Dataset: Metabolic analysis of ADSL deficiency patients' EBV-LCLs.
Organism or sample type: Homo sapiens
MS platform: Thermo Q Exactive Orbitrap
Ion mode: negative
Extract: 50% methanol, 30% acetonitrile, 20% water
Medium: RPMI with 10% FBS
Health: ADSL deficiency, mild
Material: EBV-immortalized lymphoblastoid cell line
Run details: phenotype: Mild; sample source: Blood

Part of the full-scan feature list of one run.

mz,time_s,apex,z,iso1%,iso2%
75.009,113,7.3e6,-,-,-
102.056,113,8.3e5,-,-,-
116.929,116,4.5e6,-,-,-
194.906,116,1.2e6,-,-,-
143.916,116,9.9e5,-,-,-
134.895,116,5.5e5,-,-,-
96.960,118,6.3e5,-,-,-
75.009,119,7.2e7,-,-,-
248.973,121,7.6e5,-,-,-
75.009,123,8.4e7,-,-,-
103.999,124,6.6e5,-,-,-
101.061,126,2.9e6,-,-,-
87.045,126,1.4e6,-,-,-
138.020,126,9.6e5,-,-,-
76.012,128,2.2e6,-,-,-
77.013,128,7.7e5,-,-,-
93.035,131,4.2e6,-,-,-
115.077,131,2.2e6,-,-,-
75.009,132,8.1e7,-,-,-
75.009,133,8.0e7,-,-,-
91.022,134,2.1e6,-,-,-
115.077,136,2.2e6,-,-,-
138.020,137,1.2e6,1,8,-
190.054,138,1.5e6,1,7,-
171.012,138,9.2e5,-,-,-
218.104,138,8.9e5,1,12,-
135.045,138,8.7e5,-,-,-
100.986,139,2.1e6,-,-,-
172.958,139,1.5e6,-,-,-
75.009,141,9.2e7,1,3,1
108.996,141,6.1e5,-,-,-
194.906,144,5.5e5,-,-,-
75.009,147,7.5e7,-,-,-
93.035,147,4.8e6,-,-,-
75.009,151,4.7e7,-,-,-
239.140,152,1.7e6,1,11,-
143.108,152,1.5e6,-,-,-
115.077,153,2.5e6,-,-,-
114.936,153,1.2e6,-,-,-
130.931,153,9.9e5,-,-,-
154.087,153,9.9e5,-,-,-
129.019,153,6.0e5,-,-,-
237.125,154,1.7e7,1,13,-
135.045,154,5.8e6,1,8,-
101.061,154,3.7e6,-,-,-
173.046,154,1.5e6,-,-,-
202.109,154,1.1e6,-,-,-
123.902,154,9.3e5,-,-,-
157.051,154,8.6e5,-,-,-
480.310,154,6.7e5,-,-,-
117.056,154,6.5e5,-,-,-
115.040,154,6.0e5,-,-,-
199.061,154,5.8e5,-,-,-
171.066,154,5.6e5,-,-,-
599.321,154,5.5e5,-,-,-
121.030,156,7.0e6,1,7,-
190.054,156,6.6e6,1,7,-
178.051,156,2.8e6,1,9,-
176.039,156,2.7e6,-,-,-
186.114,156,2.4e6,-,-,-
87.045,156,2.0e6,-,-,-
85.030,156,1.2e6,-,-,-
353.050,156,1.1e6,-,-,-
143.071,156,6.3e5,-,-,-
137.036,157,2.6e6,1,7,4
191.083,157,9.2e5,-,-,-
482.255,157,6.4e5,2,59,-
192.034,158,6.7e5,-,-,-
168.067,162,8.6e5,1,7,-
87.009,164,1.8e6,-,-,-
133.051,164,6.3e5,1,5,-
128.035,167,8.9e5,-,-,-
73.030,167,5.5e5,-,-,-
105.936,168,5.5e5,-,-,-
94.981,169,6.1e6,-,-,-
218.104,171,5.0e6,1,9,1
178.051,171,8.2e5,-,-,-
130.051,174,1.3e6,1,7,-
123.902,177,7.3e5,-,-,-
100.986,178,1.9e6,-,-,-
89.025,180,4.8e6,-,-,-
166.054,181,3.0e6,-,-,-
166.018,182,9.6e5,-,-,-
89.025,186,1.8e7,-,-,-
84.009,187,6.8e5,1,6,-
173.045,187,5.8e5,-,-,-
123.902,188,6.8e5,-,-,-
134.047,190,6.5e5,1,7,-
89.025,192,4.0e7,1,2,-
160.062,192,1.7e6,1,8,-
89.024,196,7.8e7,1,3,-
221.012,197,1.1e6,-,-,-
187.042,199,2.1e6,1,6,-
172.958,199,2.0e6,-,-,-
166.054,200,3.1e6,-,-,-
121.030,200,9.7e5,-,-,-
89.022,200,6.3e5,-,-,-
91.029,200,5.5e5,-,-,-
89.025,202,7.6e7,-,-,-
181.051,204,1.2e6,-,-,-
89.024,205,6.6e7,1,4,-
115.077,205,2.1e6,-,-,-
138.020,209,1.1e6,-,-,-
121.030,209,1.0e6,-,-,-
89.025,210,6.8e7,1,3,-
129.092,210,7.8e5,-,-,-
100.986,211,1.9e6,-,-,-
166.054,212,3.1e6,-,-,-
91.022,214,1.9e6,-,-,-
87.045,214,1.4e6,-,-,-
94.981,215,6.3e6,1,1,-
146.966,215,1.4e6,-,-,-
138.020,221,9.3e5,-,-,-
164.072,222,2.6e6,1,10,-
121.030,222,1.0e6,-,-,-
123.902,230,7.2e5,-,-,-
101.061,231,2.9e6,-,-,-
115.077,231,2.1e6,-,-,-
213.013,231,8.8e5,1,8,-
138.020,233,9.9e5,-,-,-
121.030,235,1.1e6,-,-,-
123.902,235,7.2e5,-,-,-
128.035,236,9.0e7,1,6,-
91.022,236,2.0e6,-,-,-
89.025,238,8.0e6,-,-,-
217.083,238,2.1e6,1,9,-
87.045,238,1.6e6,-,-,-
150.017,238,1.5e6,-,-,-
279.060,238,1.0e6,-,-,-
100.986,239,1.7e6,-,-,-
84.009,239,7.0e5,-,-,-
138.020,241,1.0e6,-,-,-
130.087,241,9.6e5,-,-,-
128.031,243,6.0e5,-,-,-
128.031,244,6.6e5,-,-,-
190.010,244,6.0e5,1,7,-
89.025,245,6.1e6,-,-,-
302.001,245,1.6e6,-,-,-
130.040,245,6.0e5,-,-,-
123.902,250,7.1e5,-,-,-
121.030,251,1.0e6,-,-,-
84.009,251,7.4e5,-,-,-
116.035,254,5.9e5,-,-,-
87.045,257,1.6e6,-,-,-
102.056,258,5.6e5,-,-,-
98.025,259,6.6e5,-,-,-
146.046,260,1.5e7,1,0,1
147.049,260,8.9e5,1,14,-
84.009,260,7.2e5,-,-,-
116.035,262,7.1e5,1,5,-
121.030,267,9.9e5,-,-,-
115.077,268,2.1e6,-,-,-
166.054,272,3.4e6,-,-,-
138.020,273,1.0e6,-,-,-
123.902,274,6.9e5,-,-,-
94.981,281,7.2e6,-,-,-
123.902,281,6.8e5,-,-,-
130.087,282,1.2e7,1,7,-
89.025,282,3.7e6,-,-,-
84.009,288,6.7e5,-,-,-
143.108,289,1.3e6,-,-,-
121.030,289,1.0e6,-,-,-
138.020,289,1.0e6,-,-,-
148.044,293,1.1e6,-,-,-
84.009,293,6.6e5,-,-,-
102.056,293,6.1e5,-,-,-
84.009,297,7.1e5,-,-,-
89.025,302,3.1e6,-,-,-
84.009,310,7.0e5,-,-,-
123.902,315,6.2e5,-,-,-
94.981,316,8.0e6,1,0,-
172.958,316,2.9e6,-,-,-
89.025,316,2.9e6,-,-,-
151.026,317,1.5e6,1,5,-
166.054,321,3.5e6,-,-,-
84.009,324,7.0e5,-,-,-
89.025,327,2.6e6,-,-,-
100.986,327,1.9e6,-,-,-
123.902,327,5.7e5,-,-,-
94.981,331,8.1e6,1,0,4
94.981,338,7.4e6,-,-,-
84.009,344,7.4e5,-,-,-
80.917,344,6.8e5,-,-,-
80.917,348,6.3e5,-,-,-
78.919,349,6.0e5,-,-,-
84.009,350,7.5e5,-,-,-
116.072,351,1.7e6,-,-,-
169.850,355,5.9e5,-,-,-
94.981,359,7.7e6,-,-,-
73.030,360,5.7e5,-,-,-
116.072,363,2.5e6,-,-,-
89.025,364,2.4e6,-,-,-
100.986,364,1.8e6,-,-,-
124.122,365,2.5e7,1,5,1
123.902,365,1.4e6,-,-,-
84.009,365,7.0e5,-,-,-
123.116,365,5.5e5,-,-,-
197.808,378,8.6e5,-,-,-
123.902,378,8.0e5,-,-,-
195.811,378,6.2e5,-,-,-
136.892,379,6.3e5,-,-,-
96.970,382,7.4e6,-,-,-
84.009,384,7.0e5,1,5,-
187.038,385,7.8e5,-,-,-
167.837,388,3.4e6,-,-,-
94.925,390,1.0e6,-,-,-
134.895,392,3.3e6,-,-,-
135.030,393,2.0e7,1,5,-
114.056,393,1.5e7,1,5,-
136.892,393,1.0e6,-,-,-
92.928,395,1.9e6,-,-,-
115.060,395,8.9e5,1,8,-
96.970,397,2.1e7,-,-,-
98.967,399,8.1e6,1,2,-
138.020,400,8.1e5,-,-,-
87.045,402,1.3e6,-,-,-
273.102,402,7.1e5,1,14,35
96.970,404,2.6e7,-,-,-
98.967,404,9.9e6,-,-,-
208.935,409,1.4e7,-,-,-
210.932,409,5.5e6,-,-,-
92.928,409,3.2e6,-,-,-
209.934,409,1.4e6,1,12,37
246.057,409,1.4e6,1,9,35
94.925,410,2.5e6,-,-,-
286.912,412,2.7e6,-,-,-
288.909,412,1.2e6,-,-,-
232.925,412,9.0e5,-,-,-
96.970,413,2.5e7,1,1,40
89.025,413,2.5e6,-,-,-
128.035,413,9.4e5,-,-,-
112.986,414,6.9e5,-,-,-
130.957,417,1.0e6,-,-,-
129.056,417,5.5e5,-,-,-
134.865,418,4.0e6,-,-,-
136.863,418,1.6e6,-,-,-
132.868,419,5.7e6,-,-,-
170.833,419,2.7e6,-,-,-
168.836,419,1.7e6,-,-,-
172.830,419,1.5e6,-,-,-
103.999,419,6.3e5,-,-,-
174.829,419,5.9e5,-,-,-
115.077,421,2.0e6,-,-,-
124.122,421,1.2e6,-,-,-
169.834,422,6.1e6,-,-,-
167.837,422,4.6e6,-,-,-
171.832,422,2.8e6,-,-,-
173.829,422,7.6e5,-,-,-
115.040,422,5.6e5,-,-,-
100.986,424,1.7e6,-,-,-
84.009,424,7.2e5,-,-,-
111.020,424,5.8e5,-,-,-
94.981,428,7.6e6,-,-,-
287.052,428,2.7e6,1,11,2
114.056,428,2.4e6,-,-,-
215.033,429,5.1e6,1,7,34
84.009,432,7.6e5,-,-,-
179.056,433,6.8e5,-,-,-
123.902,436,1.4e6,-,-,-
121.030,437,1.0e6,-,-,-
258.982,437,5.7e5,1,7,-
242.052,437,5.5e5,1,7,-
180.067,439,2.9e6,1,10,-
115.077,439,2.0e6,-,-,-
120.067,439,7.4e5,1,5,-
143.108,441,1.3e6,-,-,-
94.981,443,8.5e6,-,-,-
120.067,446,7.6e5,-,-,-
138.020,452,1.0e6,1,9,-
101.024,453,5.5e5,-,-,-
84.009,457,7.3e5,-,-,-
87.045,458,1.6e6,-,-,-
94.981,462,8.8e6,-,-,-
167.021,462,1.2e6,-,-,-
165.041,467,1.8e6,-,-,-
96.970,469,1.0e6,-,-,-
84.009,470,7.3e5,-,-,-
164.039,480,1.1e6,-,-,-
84.009,481,7.4e5,-,-,-
96.970,485,1.0e6,-,-,-
217.049,485,5.5e5,-,-,-
181.072,487,4.0e6,1,7,-
94.981,491,8.7e6,-,-,-
245.043,494,2.0e6,1,7,2
143.108,503,1.3e6,-,-,-
138.020,503,9.8e5,-,-,-
84.009,503,8.0e5,-,-,-
100.986,504,2.0e6,-,-,-
96.970,504,8.9e5,-,-,-
123.902,509,9.3e5,-,-,-
170.997,510,7.9e5,-,-,-
162.960,512,5.7e5,-,-,-
96.970,517,8.6e5,-,-,-
84.009,517,7.9e5,-,-,-
195.051,526,5.2e6,1,7,1
166.054,526,4.0e6,-,-,-
100.986,527,2.0e6,-,-,-
96.970,531,8.7e5,-,-,-
84.009,531,8.5e5,-,-,-
172.958,533,3.7e6,-,-,-
94.981,537,9.1e6,-,-,-
292.017,542,7.2e5,-,-,-
118.051,543,6.9e6,1,4,1
96.970,544,9.7e5,-,-,-
123.902,547,1.0e6,-,-,-
84.009,547,8.4e5,-,-,-
126.003,548,2.8e6,-,-,-
271.004,553,2.6e6,1,5,1
297.973,553,2.1e6,-,-,-
91.022,553,1.9e6,-,-,-
124.007,554,8.1e7,1,0,5
249.022,554,2.4e6,1,4,9
164.000,554,1.0e6,-,-,-
121.030,554,1.0e6,1,11,-
125.007,554,7.0e5,-,-,-
125.011,556,1.9e6,-,-,-
89.025,556,1.4e6,-,-,-
138.020,559,9.5e5,-,-,-
115.077,561,2.2e6,-,-,-
89.025,561,1.4e6,-,-,-
138.020,567,8.7e5,-,-,-
130.051,571,1.6e7,1,5,1
166.054,571,3.6e6,-,-,-
88.040,571,3.1e6,-,-,-
310.115,571,7.8e5,1,11,-
128.035,571,6.7e5,-,-,-
143.108,572,1.1e6,-,-,-
121.030,572,1.0e6,-,-,-
138.020,573,9.8e5,-,-,-
304.017,573,7.2e5,-,-,-
94.981,576,1.0e7,-,-,-
88.040,576,6.7e6,-,-,-
123.902,576,9.8e5,-,-,-
170.997,579,9.6e5,1,4,-
154.947,579,6.7e5,-,-,-
172.958,581,4.9e6,-,-,-
138.020,581,9.2e5,-,-,-
130.062,582,7.2e5,-,-,-
154.062,586,3.7e6,1,7,-
102.056,588,1.1e6,-,-,-
318.096,589,5.7e5,1,14,-
100.986,592,2.1e6,-,-,-
108.013,595,1.6e6,1,3,5
281.978,595,6.8e5,-,-,-
94.981,596,9.9e6,-,-,-
84.009,597,9.5e5,-,-,-
194.906,598,1.2e6,-,-,-
96.970,598,9.5e5,-,-,-
116.929,598,7.7e5,-,-,-
232.925,598,6.2e5,-,-,-
138.020,600,9.0e5,-,-,-
143.108,601,1.2e6,-,-,-
123.902,606,8.3e5,-,-,-
319.027,607,1.5e6,1,12,7
91.022,608,2.0e6,-,-,-
84.009,608,9.6e5,-,-,-
145.055,608,6.0e5,-,-,-
167.044,612,3.9e6,1,5,-
138.020,612,8.9e5,-,-,-
145.062,613,1.2e8,1,0,1
146.065,613,6.6e6,1,2,-
127.051,613,4.4e6,1,6,-
313.113,613,4.3e6,1,10,2
128.035,613,2.4e6,1,7,-
91.022,613,2.0e6,-,-,-
291.131,613,1.6e6,1,14,-
146.059,613,9.3e5,1,6,-
132.050,613,8.1e5,-,-,-
481.165,613,7.1e5,1,18,-
113.036,615,1.9e6,-,-,-
98.025,615,5.9e5,-,-,-
101.061,616,2.6e6,-,-,-
166.054,617,3.0e6,-,-,-
91.022,617,2.0e6,-,-,-
299.098,617,1.9e6,1,11,-
87.045,617,1.6e6,-,-,-
90.971,617,6.0e5,-,-,-
277.115,617,5.6e5,1,10,-
131.046,618,2.6e7,1,4,1
113.036,618,2.1e6,1,5,-
84.009,618,1.0e6,-,-,-
114.020,620,1.3e6,1,5,-
153.028,620,7.5e5,-,-,-
121.030,621,1.0e6,-,-,-
98.025,621,6.8e5,-,-,-
285.082,621,5.7e5,1,10,-
305.012,624,6.9e5,-,-,-
95.980,625,5.7e5,-,-,-
100.986,629,2.2e6,-,-,-
88.040,629,1.2e6,-,-,-
123.902,629,8.0e5,-,-,-
154.947,629,6.0e5,-,-,-
232.925,629,5.5e5,-,-,-
172.958,630,4.4e6,-,-,-
194.906,630,8.0e5,-,-,-
121.030,632,1.1e6,-,-,-
346.056,635,3.2e6,1,12,2
104.035,635,1.1e6,-,-,-
105.936,635,6.2e5,-,-,-
161.046,636,4.8e6,1,6,1
